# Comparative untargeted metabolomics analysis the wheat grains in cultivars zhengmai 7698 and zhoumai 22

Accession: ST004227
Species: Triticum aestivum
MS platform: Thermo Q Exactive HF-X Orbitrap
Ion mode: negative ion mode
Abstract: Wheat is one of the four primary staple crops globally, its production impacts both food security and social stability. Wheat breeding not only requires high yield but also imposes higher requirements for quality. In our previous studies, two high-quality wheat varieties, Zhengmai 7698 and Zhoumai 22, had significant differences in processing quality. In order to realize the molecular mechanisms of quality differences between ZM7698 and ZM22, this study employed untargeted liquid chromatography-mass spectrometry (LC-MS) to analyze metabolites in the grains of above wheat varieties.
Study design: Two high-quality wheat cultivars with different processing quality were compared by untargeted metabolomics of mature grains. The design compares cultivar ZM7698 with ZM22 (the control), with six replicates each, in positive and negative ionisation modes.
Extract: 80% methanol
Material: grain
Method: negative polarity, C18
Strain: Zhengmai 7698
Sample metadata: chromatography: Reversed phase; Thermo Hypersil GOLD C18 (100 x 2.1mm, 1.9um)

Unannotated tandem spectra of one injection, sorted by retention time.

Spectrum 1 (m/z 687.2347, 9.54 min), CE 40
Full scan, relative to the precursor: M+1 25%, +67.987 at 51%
187.8057 42.16 | 255.2350 71.48 | 279.2361 100.00 | 280.2397 37.50 | 300.9378 46.73 | 300.9951 90.28 | 483.2778 48.10 | 622.7932 39.75

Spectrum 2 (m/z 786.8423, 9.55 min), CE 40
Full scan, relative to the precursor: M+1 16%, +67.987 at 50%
109.9455 27.20 | 193.1663 28.15 | 300.9618 56.10 | 301.0045 100.00

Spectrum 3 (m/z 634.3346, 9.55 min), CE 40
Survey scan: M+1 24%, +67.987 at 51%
77.0978 19.12 | 80.0984 14.77 | 89.9332 13.94 | 112.9859 53.22 | 267.3319 14.42 | 300.9950 100.00 | 508.6819 14.28

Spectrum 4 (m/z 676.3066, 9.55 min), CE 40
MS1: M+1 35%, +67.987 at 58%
62.4655 45.43 | 68.4387 19.48 | 71.2812 23.10 | 75.8023 18.63 | 112.9856 51.51 | 176.5135 22.79 | 204.4397 19.60 | 244.4425 23.43 | 300.9802 100.00 | 609.1022 23.72

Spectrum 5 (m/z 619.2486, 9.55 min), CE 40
151.1738 19.79 | 208.9621 18.70 | 255.2367 66.06 | 291.2338 18.59 | 301.0025 100.00 | 397.3732 19.09 | 483.2815 49.24 | 509.4108 18.65 | 587.3912 19.29 | 604.9057 25.37

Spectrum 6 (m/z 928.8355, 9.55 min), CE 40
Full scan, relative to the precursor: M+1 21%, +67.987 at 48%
93.0589 12.95 | 300.9848 100.00 | 347.8361 14.64 | 711.1827 18.37 | 711.3083 22.57 | 807.7191 14.36

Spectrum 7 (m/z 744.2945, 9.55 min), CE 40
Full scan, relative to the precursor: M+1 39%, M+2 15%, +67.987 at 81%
68.9247 32.84 | 69.9990 30.30 | 112.9853 77.64 | 141.0650 40.36 | 179.1489 36.35 | 300.8549 41.67 | 300.9785 100.00 | 301.0370 57.57

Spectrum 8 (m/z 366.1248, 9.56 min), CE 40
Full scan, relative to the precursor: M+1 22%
184.0399 8.89 | 217.0676 1.29 | 219.0813 13.43 | 232.0764 22.81 | 233.0840 8.72 | 247.0878 5.92 | 249.0817 1.62 | 260.0719 10.10 | 300.9811 5.31 | 366.1245 100.00

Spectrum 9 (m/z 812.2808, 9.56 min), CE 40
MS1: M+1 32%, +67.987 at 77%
81.9926 24.58 | 82.0618 20.24 | 234.2281 22.84 | 275.1077 22.94 | 300.9679 52.73 | 301.0104 100.00 | 302.6886 20.83 | 709.7724 39.55

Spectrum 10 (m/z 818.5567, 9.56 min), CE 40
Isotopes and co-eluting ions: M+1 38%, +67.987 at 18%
279.2345 17.15 | 300.9926 100.00 | 711.6948 27.03 | 732.8926 9.42

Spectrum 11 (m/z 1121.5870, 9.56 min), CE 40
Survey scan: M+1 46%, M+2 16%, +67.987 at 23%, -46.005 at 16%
192.9635 17.72 | 217.9008 100.00 | 217.9268 48.12 | 300.9998 39.21

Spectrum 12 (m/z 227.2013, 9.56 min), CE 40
102.9876 9.98 | 114.9880 13.95 | 130.9827 65.28 | 142.9915 9.63 | 152.9961 5.63 | 158.9779 87.74 | 163.0000 7.68 | 178.9943 6.29 | 206.9893 6.32 | 227.2015 100.00

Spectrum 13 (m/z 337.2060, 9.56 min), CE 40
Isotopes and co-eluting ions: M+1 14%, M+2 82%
79.9570 3.00 | 96.9589 39.26 | 132.9789 2.20 | 269.2151 2.55 | 296.9971 2.06 | 300.9758 7.04 | 301.0176 2.34 | 316.9971 1.95 | 337.2057 100.00

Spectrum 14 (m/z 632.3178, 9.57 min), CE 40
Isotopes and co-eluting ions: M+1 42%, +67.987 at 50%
112.9854 16.60 | 214.9676 100.00 | 300.9825 26.49 | 301.0183 9.43

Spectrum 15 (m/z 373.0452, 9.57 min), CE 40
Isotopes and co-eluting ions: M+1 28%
146.9613 19.64 | 174.9562 14.84 | 208.9786 33.45 | 214.9335 26.05 | 214.9738 36.47 | 225.0079 53.71 | 236.9504 16.87 | 301.0013 14.25 | 357.0140 100.00 | 358.9970 18.48

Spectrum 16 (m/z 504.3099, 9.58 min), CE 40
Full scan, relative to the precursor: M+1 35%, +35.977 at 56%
78.9580 10.51 | 224.0699 6.82 | 279.2331 100.00 | 301.0042 6.14 | 504.3102 55.96

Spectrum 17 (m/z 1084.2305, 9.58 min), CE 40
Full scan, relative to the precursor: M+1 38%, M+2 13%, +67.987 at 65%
112.9856 44.07 | 159.0524 24.43 | 300.9723 100.00 | 301.0154 63.04 | 448.2124 26.22 | 540.4084 29.69 | 711.0007 61.38 | 817.0790 31.54

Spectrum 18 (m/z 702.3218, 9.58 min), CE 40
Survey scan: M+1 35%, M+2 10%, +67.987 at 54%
112.9855 100.00 | 151.9151 42.58 | 301.0015 79.79 | 505.5465 46.17 | 522.3588 48.10

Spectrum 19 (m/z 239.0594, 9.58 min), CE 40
74.9902 5.15 | 91.0208 6.29 | 102.9556 40.50 | 213.9171 21.73 | 223.0280 100.00

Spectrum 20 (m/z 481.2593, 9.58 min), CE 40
78.9579 18.20 | 224.0693 7.67 | 255.2331 48.39 | 256.2365 100.00

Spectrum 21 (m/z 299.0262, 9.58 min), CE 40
78.0994 5.31 | 150.9882 28.42 | 190.9946 7.02 | 218.9890 6.10 | 259.0040 10.10 | 266.9641 9.17 | 268.9464 5.86 | 278.9905 16.53 | 282.9950 52.59 | 299.0248 100.00

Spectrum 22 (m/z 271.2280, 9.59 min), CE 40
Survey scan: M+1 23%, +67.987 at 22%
223.2067 2.49 | 225.1987 2.53 | 225.2222 52.05 | 271.2281 100.00

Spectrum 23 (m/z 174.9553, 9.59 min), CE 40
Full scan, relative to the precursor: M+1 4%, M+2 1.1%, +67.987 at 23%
118.9652 30.22 | 146.9603 100.00 | 160.9761 4.55 | 174.9556 16.74

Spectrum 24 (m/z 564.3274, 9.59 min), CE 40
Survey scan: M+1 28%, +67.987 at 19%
56.0341 5.07 | 78.9578 12.96 | 224.0723 6.68 | 279.2329 94.53 | 281.2487 18.10 | 282.2521 32.52 | 300.9678 9.33 | 301.0109 15.15 | 504.3093 100.00

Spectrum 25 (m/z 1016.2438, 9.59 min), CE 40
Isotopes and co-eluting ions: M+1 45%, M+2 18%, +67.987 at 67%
87.8650 6.98 | 112.9852 17.83 | 120.8527 7.70 | 214.1625 100.00 | 214.1885 24.93 | 248.9627 12.03 | 300.9753 23.01 | 391.7088 7.39

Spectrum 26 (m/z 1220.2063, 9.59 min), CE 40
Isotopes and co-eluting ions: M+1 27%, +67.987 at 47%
112.9842 11.88 | 160.8620 8.67 | 214.0307 100.00 | 214.0567 37.30 | 301.0020 34.99 | 394.4803 8.91 | 499.5791 9.57

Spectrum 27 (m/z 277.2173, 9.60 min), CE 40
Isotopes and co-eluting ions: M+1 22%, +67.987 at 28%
59.0130 1.27 | 190.9940 1.11 | 192.9913 2.36 | 209.0044 1.22 | 216.9921 1.12 | 228.9898 1.30 | 236.9982 1.04 | 256.9848 1.40 | 277.2174 100.00

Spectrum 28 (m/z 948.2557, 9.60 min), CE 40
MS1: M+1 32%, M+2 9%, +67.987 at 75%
86.1028 23.35 | 109.1379 19.17 | 112.9856 59.18 | 122.0705 24.84 | 164.0480 21.11 | 189.8804 19.29 | 300.9948 100.00 | 711.1888 22.81

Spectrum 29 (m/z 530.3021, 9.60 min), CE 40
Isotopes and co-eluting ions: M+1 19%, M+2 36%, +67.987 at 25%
78.9585 9.99 | 224.0722 8.46 | 255.2331 100.00 | 300.9814 23.33 | 480.3102 84.23

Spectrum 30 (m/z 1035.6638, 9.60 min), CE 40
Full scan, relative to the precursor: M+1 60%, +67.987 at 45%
78.9582 14.62 | 224.0708 11.02 | 255.2334 92.43 | 300.9741 47.95 | 301.0161 20.84 | 426.7287 7.49 | 480.3104 100.00 | 540.3400 20.31 | 711.4794 20.36 | 918.8441 7.68

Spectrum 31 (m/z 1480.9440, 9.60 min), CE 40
250.2560 9.88 | 253.8179 11.90 | 255.2324 74.80 | 279.2345 15.70 | 300.9815 100.00 | 301.0232 13.01 | 480.3109 87.89 | 712.0511 19.43 | 712.1839 22.41 | 769.0782 11.67

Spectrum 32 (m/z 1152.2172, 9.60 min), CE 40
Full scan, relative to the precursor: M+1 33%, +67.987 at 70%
112.9853 26.76 | 166.0634 22.50 | 300.9360 42.19 | 300.9944 100.00 | 536.5559 19.79 | 549.7132 25.71 | 711.9996 20.09 | 864.9238 21.68

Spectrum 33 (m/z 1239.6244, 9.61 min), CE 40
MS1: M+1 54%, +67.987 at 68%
94.9941 7.16 | 112.9848 66.80 | 159.1983 8.80 | 180.9725 12.42 | 248.9599 25.07 | 262.0251 8.07 | 300.9906 100.00 | 714.5587 21.66

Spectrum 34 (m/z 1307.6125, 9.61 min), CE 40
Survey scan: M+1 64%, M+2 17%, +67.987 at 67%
112.9847 73.29 | 180.9725 20.87 | 214.8888 100.00 | 214.9158 69.29 | 248.9606 46.41 | 271.7952 13.67 | 300.9764 39.28 | 801.4218 15.82 | 1280.5537 16.72

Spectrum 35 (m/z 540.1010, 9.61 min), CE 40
78.9579 9.97 | 224.0694 7.67 | 255.2331 99.46 | 300.9659 8.00 | 301.0101 12.74 | 480.3102 100.00

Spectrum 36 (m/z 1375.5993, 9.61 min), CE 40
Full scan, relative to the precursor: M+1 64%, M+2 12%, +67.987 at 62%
112.9842 61.82 | 248.9604 51.76 | 300.9656 61.96 | 301.0091 100.00 | 370.7932 17.37 | 594.9594 16.27 | 651.0405 17.21 | 714.4943 31.76 | 714.6378 36.45 | 970.1364 19.15

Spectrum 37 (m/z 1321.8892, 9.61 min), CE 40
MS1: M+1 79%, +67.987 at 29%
255.2318 30.18 | 279.2323 29.17 | 296.3608 10.11 | 300.9958 100.00 | 480.3082 32.86 | 711.2758 28.22 | 766.5367 26.22 | 895.1190 10.27 | 1076.1204 10.44 | 1223.5371 10.58

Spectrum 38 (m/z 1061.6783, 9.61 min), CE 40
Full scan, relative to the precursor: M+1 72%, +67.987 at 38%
206.7661 21.26 | 300.9820 100.00 | 301.0399 39.77 | 357.8994 19.32 | 607.4944 19.45

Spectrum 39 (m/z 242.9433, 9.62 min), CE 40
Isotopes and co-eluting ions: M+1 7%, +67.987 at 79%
118.9653 13.48 | 146.9603 69.73 | 174.9554 100.00

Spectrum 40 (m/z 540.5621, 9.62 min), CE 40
78.9579 9.89 | 214.1203 4.38 | 214.1464 9.09 | 224.0689 8.50 | 255.2330 91.55 | 480.3098 100.00

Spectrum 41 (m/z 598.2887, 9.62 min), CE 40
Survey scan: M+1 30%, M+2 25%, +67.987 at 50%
65.9055 9.31 | 102.9557 100.00 | 159.0834 11.70 | 300.9928 52.20 | 353.1521 10.09 | 537.3934 7.70

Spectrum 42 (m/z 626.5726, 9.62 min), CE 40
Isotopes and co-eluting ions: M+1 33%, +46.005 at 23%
93.8951 5.12 | 115.9207 5.71 | 253.2189 6.01 | 255.2384 5.96 | 267.2356 5.20 | 281.2832 23.00 | 300.9849 61.08 | 327.2899 8.38 | 382.3364 5.32 | 626.5720 100.00

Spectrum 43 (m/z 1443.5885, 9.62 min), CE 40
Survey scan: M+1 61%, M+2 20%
112.9838 30.35 | 115.0945 9.94 | 248.9602 19.70 | 300.9995 100.00 | 366.2314 9.74 | 552.9922 9.56 | 713.1730 13.15 | 713.3029 24.87 | 828.5254 10.07 | 1425.4901 10.64

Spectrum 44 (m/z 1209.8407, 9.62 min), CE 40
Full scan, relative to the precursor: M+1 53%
255.2334 41.87 | 279.2328 88.62 | 300.9487 37.23 | 301.0076 100.00 | 319.2404 19.01 | 398.4290 21.73 | 713.2162 27.42 | 713.4499 18.15 | 714.5103 88.62 | 1168.5254 24.02

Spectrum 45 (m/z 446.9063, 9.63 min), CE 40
116.0705 31.20 | 123.0454 8.92 | 146.9602 40.80 | 174.9554 100.00 | 214.1747 20.15 | 242.9433 44.90 | 282.2558 8.00 | 301.0047 6.02 | 310.9307 9.23 | 378.3014 29.54

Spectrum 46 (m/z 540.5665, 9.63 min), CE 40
78.9579 10.69 | 224.0692 7.92 | 255.2331 95.07 | 480.3098 100.00

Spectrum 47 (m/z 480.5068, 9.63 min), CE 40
78.9579 12.52 | 224.0688 7.19 | 255.2328 100.00

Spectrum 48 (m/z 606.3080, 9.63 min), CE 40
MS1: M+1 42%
110.9745 100.00 | 300.9871 76.56 | 408.9262 13.72 | 480.7596 10.61

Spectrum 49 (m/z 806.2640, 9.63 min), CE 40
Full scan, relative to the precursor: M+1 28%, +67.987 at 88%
253.9451 21.75 | 267.8341 20.62 | 300.9644 29.76 | 301.0070 100.00 | 343.7607 18.16 | 711.1255 45.68

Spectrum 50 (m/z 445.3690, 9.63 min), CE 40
81.0334 25.22 | 104.9537 22.83 | 123.0440 100.00 | 214.1576 13.47 | 214.1956 35.65 | 214.2323 8.60 | 240.9323 10.15 | 281.2485 84.04 | 300.9868 9.87 | 445.3724 72.14

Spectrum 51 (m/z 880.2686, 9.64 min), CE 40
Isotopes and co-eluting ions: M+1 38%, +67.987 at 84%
105.0038 24.49 | 112.9856 100.00 | 164.8660 23.96 | 188.0008 22.71 | 248.9632 34.40 | 300.9731 70.70 | 301.0146 58.94 | 338.4120 25.24 | 649.0822 30.54

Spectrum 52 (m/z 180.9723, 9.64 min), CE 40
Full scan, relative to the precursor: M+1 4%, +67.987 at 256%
112.9846 100.00

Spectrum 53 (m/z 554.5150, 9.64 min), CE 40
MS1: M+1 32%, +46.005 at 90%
225.2231 5.70 | 254.2492 7.79 | 255.2335 21.41 | 267.2321 16.11 | 280.2655 8.28 | 296.2584 13.84 | 298.2753 21.70 | 300.9944 13.38 | 310.2745 18.07 | 554.5162 100.00

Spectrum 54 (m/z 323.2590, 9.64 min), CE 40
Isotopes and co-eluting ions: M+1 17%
85.0648 5.48 | 213.9768 6.29 | 214.0014 43.29 | 255.2360 5.44 | 262.9971 6.45 | 279.2693 100.00 | 300.9705 5.43 | 303.1822 19.29 | 305.2508 6.81 | 323.2588 81.05

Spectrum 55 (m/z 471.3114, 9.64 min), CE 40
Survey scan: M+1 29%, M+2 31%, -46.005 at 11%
83.0498 6.67 | 109.0648 27.56 | 125.0607 5.50 | 216.8371 6.51 | 216.8629 22.40 | 300.9847 8.62 | 355.3008 19.17 | 409.3184 8.82 | 427.3223 37.94 | 471.3115 100.00

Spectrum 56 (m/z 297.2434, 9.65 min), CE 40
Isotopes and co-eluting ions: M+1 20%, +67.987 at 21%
132.9810 3.99 | 149.0087 13.62 | 160.9778 5.87 | 228.9926 6.03 | 251.2382 9.60 | 253.2543 15.55 | 256.9864 5.66 | 264.9891 6.51 | 279.2361 4.20 | 297.2437 100.00

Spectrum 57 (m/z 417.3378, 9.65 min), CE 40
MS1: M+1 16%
108.0208 5.85 | 149.8449 2.01 | 214.0271 14.66 | 214.0531 19.34 | 252.9898 2.68 | 300.9965 8.88 | 331.2650 3.44 | 389.3427 7.02 | 399.3279 7.39 | 417.3392 100.00

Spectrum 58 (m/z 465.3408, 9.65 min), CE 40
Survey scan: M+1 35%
138.0194 2.16 | 145.8614 2.31 | 192.9277 2.73 | 300.9776 12.46 | 323.1693 2.54 | 337.1836 10.86 | 351.2036 2.68 | 397.3328 24.44 | 421.4111 2.47 | 465.3407 100.00

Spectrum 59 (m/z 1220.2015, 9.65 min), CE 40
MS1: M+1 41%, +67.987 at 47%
112.9839 9.49 | 158.9591 7.75 | 159.1563 6.55 | 214.1983 100.00 | 214.2234 8.12 | 300.9928 30.54

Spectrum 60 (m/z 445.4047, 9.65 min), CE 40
81.0333 32.26 | 104.9527 42.52 | 123.0441 100.00 | 214.1022 6.85 | 214.1654 21.68 | 214.2046 39.94 | 214.2407 8.50 | 240.9313 15.94 | 281.2490 82.84 | 300.9905 16.77

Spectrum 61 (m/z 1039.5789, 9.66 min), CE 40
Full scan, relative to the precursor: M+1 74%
175.0776 9.35 | 190.1002 14.71 | 191.0664 5.81 | 214.1706 100.00 | 247.1730 19.62 | 291.1654 16.74 | 300.9712 10.05 | 301.0108 12.07 | 466.4026 7.54 | 1039.5864 75.93

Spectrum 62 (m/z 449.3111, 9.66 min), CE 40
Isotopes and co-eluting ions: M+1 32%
59.0348 7.09 | 174.9578 10.20 | 242.9450 7.71 | 263.0022 6.60 | 300.9951 39.67 | 335.3370 25.73 | 381.3379 100.00

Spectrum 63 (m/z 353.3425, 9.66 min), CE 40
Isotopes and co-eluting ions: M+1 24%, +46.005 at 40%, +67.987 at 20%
96.9589 82.72 | 120.9621 36.44 | 148.9559 100.00 | 215.1123 19.32 | 215.1994 65.17 | 215.2380 88.64 | 216.9460 45.32 | 292.9893 24.13 | 300.9744 45.64 | 335.3030 27.70

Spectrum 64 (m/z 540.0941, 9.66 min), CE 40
78.9580 9.67 | 224.0684 6.70 | 255.2330 87.79 | 480.3100 100.00

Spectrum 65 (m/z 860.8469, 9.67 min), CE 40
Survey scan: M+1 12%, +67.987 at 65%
99.1133 15.58 | 133.9563 16.96 | 137.8207 21.37 | 178.9045 16.59 | 193.2049 18.42 | 292.8424 16.76 | 300.9681 90.23 | 301.0123 100.00 | 490.5882 18.82 | 712.0321 67.09

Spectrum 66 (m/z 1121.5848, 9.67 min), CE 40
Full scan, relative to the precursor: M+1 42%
300.9646 44.34 | 301.0074 100.00 | 305.9288 14.40 | 712.4548 59.52 | 1038.7616 13.20

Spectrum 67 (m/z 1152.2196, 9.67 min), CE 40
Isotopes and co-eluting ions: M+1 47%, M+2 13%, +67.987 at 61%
87.9321 9.97 | 97.0611 8.89 | 112.9863 25.07 | 186.8246 10.69 | 300.9572 8.92 | 300.9878 100.00 | 710.7330 11.25 | 710.8550 26.12

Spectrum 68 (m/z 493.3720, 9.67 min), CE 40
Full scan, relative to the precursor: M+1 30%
109.0658 29.38 | 112.9853 19.20 | 213.7902 28.81 | 213.8224 100.00 | 213.8586 47.10 | 300.9677 25.82 | 301.0077 43.21 | 337.1912 20.03 | 351.2040 26.73 | 365.2222 22.57

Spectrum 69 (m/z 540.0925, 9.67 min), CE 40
78.9579 12.38 | 224.0719 5.57 | 255.2056 4.33 | 255.2330 100.00 | 300.9772 4.96 | 480.3099 91.85

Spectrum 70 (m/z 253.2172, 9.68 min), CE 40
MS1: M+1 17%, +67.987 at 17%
54.0379 1.22 | 56.0366 1.21 | 59.0128 1.69 | 103.1312 1.31 | 116.9959 1.76 | 166.9929 2.26 | 204.9905 2.49 | 212.9987 1.49 | 232.9874 5.17 | 253.2175 100.00

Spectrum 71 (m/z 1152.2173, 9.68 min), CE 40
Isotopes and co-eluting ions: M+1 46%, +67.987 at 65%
83.9071 47.66 | 112.9857 73.83 | 237.0184 50.00 | 301.0064 100.00 | 310.1179 59.91 | 377.1645 56.59 | 447.2159 45.83 | 465.0187 47.58 | 753.0201 58.79

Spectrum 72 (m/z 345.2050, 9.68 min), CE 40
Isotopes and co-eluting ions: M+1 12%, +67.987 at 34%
264.9924 6.30 | 277.2173 100.00 | 300.9802 17.10 | 305.0034 4.35 | 345.2047 58.59

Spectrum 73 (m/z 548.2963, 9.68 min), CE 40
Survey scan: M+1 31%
77.8856 5.64 | 78.9586 19.04 | 134.8612 6.51 | 200.2241 5.16 | 205.1172 6.45 | 224.0710 11.82 | 255.2330 100.00 | 300.9719 31.59 | 301.0152 20.20 | 480.3090 85.94

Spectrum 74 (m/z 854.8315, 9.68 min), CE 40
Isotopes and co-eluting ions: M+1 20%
174.8489 30.57 | 215.2434 32.52 | 266.9443 32.81 | 300.9699 100.00 | 301.0253 70.12 | 307.0240 35.13 | 468.3883 34.28 | 579.7499 36.18

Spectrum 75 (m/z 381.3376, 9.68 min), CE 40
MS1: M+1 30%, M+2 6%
174.9572 2.43 | 176.9613 2.51 | 300.9877 6.73 | 335.3322 33.76 | 340.9890 1.49 | 381.3378 100.00

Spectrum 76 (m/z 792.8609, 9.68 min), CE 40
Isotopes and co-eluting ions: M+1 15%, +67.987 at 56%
202.0399 20.81 | 300.9798 100.00 | 377.0157 19.10 | 479.1450 23.44 | 711.2130 26.51

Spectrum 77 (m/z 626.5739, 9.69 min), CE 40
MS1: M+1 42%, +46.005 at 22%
213.8882 9.52 | 213.9129 75.83 | 225.2233 5.06 | 255.2328 5.69 | 281.2852 23.18 | 300.9702 7.22 | 301.0105 11.36 | 327.2944 11.90 | 382.7014 4.81 | 626.5734 100.00

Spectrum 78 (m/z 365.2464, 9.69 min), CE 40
132.9811 12.93 | 160.9778 22.80 | 175.1046 6.02 | 214.1872 28.05 | 214.2137 65.09 | 228.9667 15.56 | 251.2400 15.23 | 276.9950 9.28 | 297.2437 100.00 | 300.9994 27.61

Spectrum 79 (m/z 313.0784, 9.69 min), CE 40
74.9902 30.13 | 91.0208 100.00 | 146.9617 11.89 | 174.9564 12.28 | 213.9681 73.83 | 213.9944 52.69 | 233.0060 11.95 | 252.9902 12.43 | 293.0046 15.83 | 301.0019 31.76

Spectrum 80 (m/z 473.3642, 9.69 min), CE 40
105.0345 30.71 | 133.0298 67.69 | 203.1111 30.59 | 267.8595 26.55 | 286.3061 26.20 | 300.9983 100.00 | 458.3462 72.78

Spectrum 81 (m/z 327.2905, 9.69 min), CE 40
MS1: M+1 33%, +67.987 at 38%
102.9480 5.66 | 146.9389 7.38 | 184.1795 3.04 | 190.9295 4.21 | 201.2586 3.59 | 238.9944 3.92 | 277.8383 3.16 | 278.9895 3.39 | 300.9819 18.47 | 327.2909 100.00

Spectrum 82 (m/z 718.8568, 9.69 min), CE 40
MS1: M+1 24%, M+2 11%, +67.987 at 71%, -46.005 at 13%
63.9399 16.52 | 171.1043 32.93 | 194.2255 16.77 | 213.9977 17.47 | 300.9767 100.00 | 301.0176 22.60 | 709.4714 25.68 | 709.5891 24.01

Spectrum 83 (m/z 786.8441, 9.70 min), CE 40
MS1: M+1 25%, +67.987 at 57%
66.0574 18.12 | 136.1236 19.38 | 174.9560 20.26 | 233.8852 21.00 | 300.9626 21.75 | 300.9964 100.00 | 460.9717 19.24 | 569.1476 20.43

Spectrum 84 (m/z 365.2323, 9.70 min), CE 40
132.9813 9.81 | 160.9774 17.46 | 215.0685 55.03 | 228.9671 6.82 | 251.2384 19.98 | 297.2438 100.00 | 300.9808 14.38 | 301.0197 6.26 | 311.9420 5.16 | 365.2298 24.66

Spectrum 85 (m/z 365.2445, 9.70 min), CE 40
121.8764 5.43 | 132.9811 9.33 | 160.9778 23.72 | 234.8147 6.13 | 241.0139 5.42 | 251.2374 25.02 | 297.2437 100.00 | 300.9991 49.49 | 329.3427 5.34 | 344.9978 6.20

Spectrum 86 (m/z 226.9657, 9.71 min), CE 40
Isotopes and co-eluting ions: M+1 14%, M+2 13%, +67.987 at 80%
86.9934 7.98 | 102.9885 12.32 | 114.9876 17.61 | 130.9827 79.64 | 142.9937 10.25 | 158.9779 100.00 | 163.0004 7.67 | 178.9942 9.81 | 181.0729 5.63 | 206.9897 10.08

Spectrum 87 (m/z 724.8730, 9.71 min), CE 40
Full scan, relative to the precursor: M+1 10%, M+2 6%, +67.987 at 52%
96.9921 24.13 | 101.8861 22.17 | 112.9856 98.78 | 300.9695 100.00 | 301.0133 90.09 | 316.9523 37.23 | 473.0933 24.96 | 644.0089 27.05 | 709.9075 39.45

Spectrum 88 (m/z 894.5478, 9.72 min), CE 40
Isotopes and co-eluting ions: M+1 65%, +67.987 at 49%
69.9142 16.02 | 112.9852 39.21 | 159.1409 18.13 | 301.0008 100.00 | 301.9725 18.96 | 444.8093 19.18 | 696.7719 26.17 | 826.2304 20.40

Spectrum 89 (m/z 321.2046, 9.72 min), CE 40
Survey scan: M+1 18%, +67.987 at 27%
96.9600 4.40 | 214.1951 40.28 | 240.9923 4.27 | 252.9937 7.26 | 253.2176 100.00 | 300.9961 17.42 | 321.2058 55.57

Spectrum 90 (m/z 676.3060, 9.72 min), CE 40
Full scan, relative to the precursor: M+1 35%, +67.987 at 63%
95.0163 15.19 | 112.9846 100.00 | 180.9741 24.63 | 300.9634 31.88 | 301.0071 81.59 | 430.9155 13.22 | 524.5598 13.01 | 646.2572 13.88

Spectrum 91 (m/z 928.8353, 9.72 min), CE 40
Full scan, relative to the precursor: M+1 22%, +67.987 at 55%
76.1542 5.50 | 83.5155 6.00 | 190.3669 6.10 | 213.4525 100.00 | 213.4773 15.27 | 300.9676 11.36 | 301.0086 21.92 | 609.9590 6.79

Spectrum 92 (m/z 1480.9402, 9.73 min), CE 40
110.0495 12.56 | 219.0928 12.38 | 240.8095 15.75 | 255.2328 24.78 | 300.9944 100.00 | 441.6949 14.20 | 480.3077 25.44 | 634.2138 14.65 | 709.7296 27.54 | 709.8466 14.49

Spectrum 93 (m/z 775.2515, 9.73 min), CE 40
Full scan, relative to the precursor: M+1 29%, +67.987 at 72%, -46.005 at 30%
107.9415 31.98 | 253.1949 35.74 | 255.2346 34.13 | 300.9792 100.00 | 306.9927 30.08 | 428.4887 33.69 | 648.6946 34.08 | 699.0505 34.77

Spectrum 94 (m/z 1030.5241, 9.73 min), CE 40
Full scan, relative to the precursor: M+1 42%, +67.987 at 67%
158.9288 22.55 | 300.9810 100.00 | 305.7336 18.60 | 661.2241 18.44 | 709.8423 25.68 | 709.9576 25.51 | 767.5707 17.52 | 897.3964 17.66 | 929.8641 17.16

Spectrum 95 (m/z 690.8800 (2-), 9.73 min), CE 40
116.1165 22.09 | 171.1011 32.50 | 197.8776 27.12 | 300.9713 100.00 | 301.0153 80.42 | 322.9614 25.34 | 395.6664 28.08 | 487.7426 23.34 | 709.4894 49.73 | 1351.4023 31.81

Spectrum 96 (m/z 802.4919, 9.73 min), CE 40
110.0337 25.24 | 300.9767 100.00 | 301.0441 28.34 | 446.2391 30.13

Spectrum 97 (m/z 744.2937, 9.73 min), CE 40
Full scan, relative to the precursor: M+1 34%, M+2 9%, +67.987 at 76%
59.9178 14.71 | 112.9856 59.03 | 149.9764 15.22 | 300.9616 34.57 | 301.0041 100.00 | 354.6592 15.88 | 433.0595 16.69 | 666.6281 16.09 | 709.5917 18.55 | 709.7151 25.32

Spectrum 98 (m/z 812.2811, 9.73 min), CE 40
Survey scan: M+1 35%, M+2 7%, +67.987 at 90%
66.0123 25.00 | 112.9855 40.82 | 127.8402 27.29 | 300.9697 98.78 | 301.0128 100.00 | 492.6746 32.18 | 709.7834 60.94

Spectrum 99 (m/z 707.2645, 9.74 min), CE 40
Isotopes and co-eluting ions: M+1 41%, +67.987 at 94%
54.0474 9.34 | 65.9106 9.78 | 300.9961 100.00 | 312.9460 12.13 | 468.7195 10.96 | 571.2907 13.57

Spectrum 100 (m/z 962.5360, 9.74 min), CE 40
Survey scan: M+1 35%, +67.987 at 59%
126.0729 8.02 | 213.8987 100.00 | 213.9249 26.44 | 300.9671 14.55 | 301.0087 23.16 | 327.7313 7.09 | 368.8035 7.08

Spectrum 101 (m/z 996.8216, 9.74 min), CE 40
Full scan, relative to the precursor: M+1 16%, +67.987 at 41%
71.8940 13.84 | 78.9555 15.67 | 91.0530 13.10 | 300.9927 100.00 | 525.8630 15.41 | 605.8427 18.48 | 710.4280 33.18 | 710.5599 17.10 | 939.5236 15.41

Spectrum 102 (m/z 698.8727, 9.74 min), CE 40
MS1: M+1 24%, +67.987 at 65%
52.9801 21.81 | 83.8839 21.12 | 215.0547 26.37 | 275.2136 24.34 | 300.9951 100.00 | 398.0626 22.90 | 491.3329 26.78 | 523.7819 26.88 | 590.2965 27.05 | 684.4073 21.96

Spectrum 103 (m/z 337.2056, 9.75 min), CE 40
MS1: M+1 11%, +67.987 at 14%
79.9568 4.16 | 96.9590 40.16 | 132.9790 4.88 | 173.0027 2.65 | 200.9701 3.31 | 276.9920 5.20 | 300.9659 5.18 | 301.0078 12.07 | 317.0017 3.53 | 337.2057 100.00

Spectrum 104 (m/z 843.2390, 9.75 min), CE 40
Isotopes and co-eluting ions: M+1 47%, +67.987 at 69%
198.8531 31.25 | 220.1825 32.59 | 300.9740 100.00 | 470.8100 32.30 | 617.4742 35.01

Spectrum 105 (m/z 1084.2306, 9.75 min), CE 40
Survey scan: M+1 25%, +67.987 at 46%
93.9699 6.60 | 153.1569 7.59 | 213.7593 100.00 | 213.7850 32.59 | 300.9772 27.59 | 574.1724 8.17

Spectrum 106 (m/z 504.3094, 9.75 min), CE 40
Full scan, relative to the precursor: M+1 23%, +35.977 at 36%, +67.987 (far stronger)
62.0391 4.65 | 78.9587 14.04 | 224.0728 7.68 | 279.2328 100.00 | 300.9954 19.45 | 504.3100 73.88

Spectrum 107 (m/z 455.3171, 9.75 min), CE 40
109.0647 76.76 | 112.9845 70.80 | 114.9902 27.61 | 180.9749 12.27 | 248.9644 21.34 | 250.9688 19.79 | 300.9923 36.50 | 301.2589 22.36 | 411.3317 13.79 | 455.3228 100.00

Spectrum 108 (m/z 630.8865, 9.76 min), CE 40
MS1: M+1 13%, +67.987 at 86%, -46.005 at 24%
300.9923 100.00 | 408.6559 28.78 | 473.2638 32.79 | 524.3904 29.35 | 540.3159 28.27 | 590.0916 26.54

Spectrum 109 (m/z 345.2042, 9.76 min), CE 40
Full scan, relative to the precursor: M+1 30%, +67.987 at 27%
276.9935 14.94 | 277.2169 100.00 | 300.9686 37.72 | 301.0128 32.15 | 324.9964 16.32 | 345.2044 51.07

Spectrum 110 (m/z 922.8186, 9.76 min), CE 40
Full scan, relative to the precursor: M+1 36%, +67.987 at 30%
85.0722 22.13 | 191.9463 23.54 | 221.7713 22.36 | 300.9813 100.00 | 301.0337 30.66 | 460.1649 26.22 | 710.5323 26.59 | 773.2713 29.22

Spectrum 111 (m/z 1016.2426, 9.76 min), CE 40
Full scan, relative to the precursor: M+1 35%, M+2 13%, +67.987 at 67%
103.9603 7.68 | 215.0007 100.00 | 300.9942 26.42 | 401.8849 8.18 | 539.6540 8.80

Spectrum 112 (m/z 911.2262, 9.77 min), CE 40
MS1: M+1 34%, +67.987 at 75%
83.2793 5.52 | 88.3170 5.86 | 136.1067 5.60 | 158.2071 5.26 | 158.2216 5.72 | 159.7141 5.91 | 213.4466 20.67 | 213.4720 100.00 | 300.9837 28.08

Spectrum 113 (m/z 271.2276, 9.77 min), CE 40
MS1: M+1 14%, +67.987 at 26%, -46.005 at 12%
79.0150 3.23 | 103.9252 4.24 | 167.0142 4.55 | 202.9934 5.80 | 204.9915 7.97 | 223.0046 4.41 | 223.2061 4.87 | 225.2218 35.42 | 250.9963 7.16 | 271.2279 100.00

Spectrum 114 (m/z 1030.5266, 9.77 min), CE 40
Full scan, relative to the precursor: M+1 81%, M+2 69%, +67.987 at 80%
89.0238 12.22 | 112.9853 13.50 | 300.9785 100.00 | 301.0215 22.80 | 711.4419 34.69

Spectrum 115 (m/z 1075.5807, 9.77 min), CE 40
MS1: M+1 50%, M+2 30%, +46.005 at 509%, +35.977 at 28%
106.1231 20.19 | 279.2340 22.64 | 300.9436 23.41 | 300.9971 100.00 | 563.6026 19.43 | 711.4701 26.68 | 1026.3586 23.96

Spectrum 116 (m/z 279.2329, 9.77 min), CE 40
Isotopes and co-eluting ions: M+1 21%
190.9934 0.64 | 218.9892 0.71 | 238.9954 1.65 | 259.0026 1.26 | 279.2330 100.00

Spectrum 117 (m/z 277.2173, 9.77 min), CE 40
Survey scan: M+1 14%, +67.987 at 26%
91.8843 2.52 | 187.1189 2.42 | 188.9985 3.04 | 192.9914 7.71 | 216.9912 3.99 | 228.9916 5.64 | 236.9989 4.42 | 256.9863 6.56 | 277.2173 100.00

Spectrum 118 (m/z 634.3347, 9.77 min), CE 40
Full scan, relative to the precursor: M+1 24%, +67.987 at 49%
93.9497 17.72 | 112.9854 38.13 | 192.9576 17.05 | 292.7395 15.43 | 300.9733 100.00 | 301.0168 46.83
